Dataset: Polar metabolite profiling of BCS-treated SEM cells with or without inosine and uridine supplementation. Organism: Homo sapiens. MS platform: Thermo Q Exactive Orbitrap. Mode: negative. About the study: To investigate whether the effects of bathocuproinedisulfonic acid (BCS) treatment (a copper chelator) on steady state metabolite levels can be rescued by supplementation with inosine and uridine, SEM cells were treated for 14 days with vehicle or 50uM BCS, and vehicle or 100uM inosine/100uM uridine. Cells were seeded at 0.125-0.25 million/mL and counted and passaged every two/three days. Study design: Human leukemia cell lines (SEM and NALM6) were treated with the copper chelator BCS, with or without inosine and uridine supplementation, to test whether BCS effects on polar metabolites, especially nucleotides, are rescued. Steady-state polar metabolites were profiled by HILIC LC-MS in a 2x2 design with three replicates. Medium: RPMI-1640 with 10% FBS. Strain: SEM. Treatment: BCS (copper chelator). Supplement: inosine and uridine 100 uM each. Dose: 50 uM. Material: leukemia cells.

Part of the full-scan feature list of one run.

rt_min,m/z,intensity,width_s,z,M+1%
1.26,215.014,2.7e4,36,-,-
1.26,179.996,2.1e4,52,-,-
1.28,157.015,2.9e4,42,-,-
1.28,170.029,2.8e4,20,-,-
1.28,153.993,2.6e4,28,-,-
1.28,210.973,2.4e4,12,-,-
1.28,273.976,2.2e4,43,-,-
1.30,147.031,4.6e5,43,-,-
1.30,380.977,3.0e4,20,-,-
1.30,130.016,2.3e4,24,-,-
1.30,297.047,2.1e4,32,-,-
1.32,127.053,2.3e4,36,-,-
1.32,120.047,2.2e4,10,-,-
1.32,806.595,2.1e4,12,-,-
1.32,257.212,2.0e4,8,-,-
1.32,208.986,1.9e4,8,-,-
1.34,200.003,3.1e4,52,-,-
1.34,211.135,2.6e4,5,-,-
1.34,277.181,2.4e4,8,-,-
1.34,108.005,2.1e4,14,-,-
1.34,288.975,2.0e4,11,-,-
1.36,458.909,3.7e4,58,-,-
1.36,113.062,2.5e4,84,-,-
1.40,215.093,2.7e4,37,-,-
1.40,337.184,2.5e4,48,-,-
1.42,365.975,2.3e4,37,-,-
1.42,270.207,2.3e4,53,-,-
1.42,197.098,1.8e4,7,-,-
1.44,293.139,2.6e4,54,-,-
1.44,76.988,2.4e4,12,-,-
1.44,206.047,2.3e4,36,-,-
1.44,337.311,2.2e4,17,-,-
1.44,196.026,2.0e4,7,-,-
1.46,148.053,5.0e4,19,-,-
1.46,136.053,4.8e4,13,-,-
1.46,186.105,2.6e4,60,-,-
1.48,217.043,4.4e4,44,-,-
1.48,115.008,3.1e4,72,-,-
1.48,102.020,2.2e4,8,-,-
1.50,163.063,3.8e4,36,-,-
